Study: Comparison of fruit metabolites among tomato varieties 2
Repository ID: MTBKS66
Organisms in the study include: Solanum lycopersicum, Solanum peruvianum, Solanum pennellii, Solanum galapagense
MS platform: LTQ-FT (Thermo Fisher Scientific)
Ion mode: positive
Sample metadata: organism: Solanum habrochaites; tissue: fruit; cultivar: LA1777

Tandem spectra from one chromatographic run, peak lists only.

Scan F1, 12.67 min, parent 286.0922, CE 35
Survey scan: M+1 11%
{106.075;5, 109.050;5, 124.059;100, 127.069;4, 250.065;70, 268.099;54}

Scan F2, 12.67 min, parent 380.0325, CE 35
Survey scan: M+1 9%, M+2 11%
{311.973;100}

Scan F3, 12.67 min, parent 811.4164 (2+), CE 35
{666.181;12, 666.886;5, 680.223;44, 680.985;14, 722.739;10, 723.506;5, 736.761;100, 737.490;30, 788.514;22, 794.078;7, 1066.426;7, 1164.500;8, 1165.510;18, 1222.566;7}

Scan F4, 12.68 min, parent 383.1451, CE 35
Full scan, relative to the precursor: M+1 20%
{145.166;4, 203.183;11, 217.167;7, 221.076;10, 227.187;4, 245.034;10, 263.116;66, 299.170;3, 313.990;2, 314.955;7, 329.071;6, 347.181;16, 348.193;7, 365.117;100}

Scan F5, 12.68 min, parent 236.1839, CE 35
{136.177;6, 150.980;5, 166.130;100, 179.130;9, 180.118;43, 190.111;5, 191.981;5, 194.964;12, 207.976;6, 213.794;4, 218.122;36, 220.215;4, 221.216;4, 230.292;8}

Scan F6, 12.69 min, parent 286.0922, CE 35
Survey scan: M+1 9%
{106.119;5, 109.044;5, 124.032;100, 127.107;4, 250.054;74, 268.178;53}

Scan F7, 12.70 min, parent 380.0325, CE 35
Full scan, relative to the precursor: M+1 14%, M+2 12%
{311.883;100}

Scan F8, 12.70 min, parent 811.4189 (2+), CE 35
{666.444;18, 680.259;49, 680.990;17, 723.046;15, 728.628;4, 736.802;100, 737.562;37, 788.486;27, 793.635;12, 1066.471;8, 1164.447;7, 1165.495;22, 1166.566;6, 1222.423;6}

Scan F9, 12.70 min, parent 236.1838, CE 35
{86.099;100, 87.101;53, 166.096;5}

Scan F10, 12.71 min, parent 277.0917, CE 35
{114.993;54, 137.127;4, 174.109;4, 177.200;5, 187.078;43, 205.047;13, 217.069;5, 230.984;25, 235.291;43, 248.994;38, 258.960;100, 261.281;18, 265.862;6, 268.262;8}

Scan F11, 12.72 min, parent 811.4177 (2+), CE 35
{666.159;10, 680.224;55, 680.977;16, 722.751;11, 736.774;100, 737.475;38, 788.494;26, 793.861;8, 802.108;7, 1066.461;9, 1164.594;9, 1165.601;18, 1166.566;7, 1222.547;10}

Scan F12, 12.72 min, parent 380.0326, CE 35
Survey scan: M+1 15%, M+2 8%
{311.931;100}

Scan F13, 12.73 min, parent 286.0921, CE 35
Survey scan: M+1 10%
{106.047;6, 109.147;5, 124.071;100, 127.108;4, 250.054;76, 268.097;52}

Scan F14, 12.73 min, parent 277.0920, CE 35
{115.086;94, 175.143;4, 177.203;9, 187.119;31, 205.022;7, 221.093;5, 228.180;5, 231.015;26, 235.188;59, 248.989;23, 258.954;100, 260.225;4, 261.291;19, 268.034;5}

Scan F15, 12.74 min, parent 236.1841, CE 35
{86.101;100, 87.101;56, 166.055;3, 218.122;2}

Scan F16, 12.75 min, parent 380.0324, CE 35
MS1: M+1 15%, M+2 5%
{311.949;100}

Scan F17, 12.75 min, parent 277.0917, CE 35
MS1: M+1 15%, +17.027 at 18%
{87.103;5, 115.105;72, 175.116;6, 187.011;17, 205.057;5, 221.212;8, 231.021;12, 232.090;6, 232.899;4, 235.256;53, 249.108;29, 259.023;100, 261.128;6, 268.311;12}

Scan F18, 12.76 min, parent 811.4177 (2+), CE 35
{666.098;13, 666.964;6, 680.221;50, 681.003;18, 722.749;12, 723.480;6, 736.751;100, 737.515;29, 788.509;25, 1065.398;6, 1066.445;7, 1164.563;7, 1165.520;19, 1222.506;11}

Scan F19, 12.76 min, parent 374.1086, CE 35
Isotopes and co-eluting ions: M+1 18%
{124.102;15, 180.154;16, 198.079;100}

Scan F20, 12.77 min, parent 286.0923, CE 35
{106.054;5, 109.076;5, 124.032;100, 127.124;4, 250.053;77, 268.040;61}

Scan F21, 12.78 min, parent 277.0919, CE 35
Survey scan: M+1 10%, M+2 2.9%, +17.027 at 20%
{87.091;8, 115.071;100, 175.165;7, 177.200;7, 187.123;16, 204.776;9, 219.214;5, 221.218;5, 230.794;15, 235.196;41, 249.106;20, 259.044;58, 260.247;4, 268.053;10}

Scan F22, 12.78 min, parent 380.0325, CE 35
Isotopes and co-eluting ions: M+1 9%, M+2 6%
{311.983;100}

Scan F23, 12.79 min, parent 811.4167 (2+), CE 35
{666.502;9, 680.281;40, 680.982;15, 723.078;13, 736.926;100, 737.855;5, 788.362;15, 789.104;6, 793.652;6, 802.083;4, 1066.506;6, 1164.426;7, 1165.524;14, 1222.526;7}

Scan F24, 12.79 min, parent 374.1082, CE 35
{124.039;16, 180.108;16, 198.078;100}

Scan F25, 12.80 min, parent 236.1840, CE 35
{86.090;100, 87.106;56, 166.113;3}

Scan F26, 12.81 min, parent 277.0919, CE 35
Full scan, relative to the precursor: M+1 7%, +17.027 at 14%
{87.108;6, 115.109;100, 136.979;5, 175.089;9, 177.021;24, 187.022;41, 220.936;5, 230.954;33, 233.104;5, 235.258;70, 245.305;5, 249.105;34, 259.178;94, 260.154;9}

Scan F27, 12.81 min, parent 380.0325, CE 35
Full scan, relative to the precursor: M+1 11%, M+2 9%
{311.927;100}

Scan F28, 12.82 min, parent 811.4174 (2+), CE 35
{666.233;13, 680.275;63, 681.082;16, 722.680;12, 728.147;10, 736.717;100, 737.429;50, 788.609;31, 794.013;9, 1065.649;7, 1066.468;6, 1165.518;23, 1166.461;8, 1222.416;10}

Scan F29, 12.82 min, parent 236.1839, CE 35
{86.092;100, 87.106;56, 166.168;2}

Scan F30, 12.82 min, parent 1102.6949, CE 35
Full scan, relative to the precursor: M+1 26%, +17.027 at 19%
{339.204;10, 485.345;17, 486.217;28, 607.286;9, 647.222;16, 648.199;32, 665.371;98, 666.360;100, 834.312;8, 892.487;13, 893.266;8, 971.578;11, 1044.458;29, 1084.522;56}
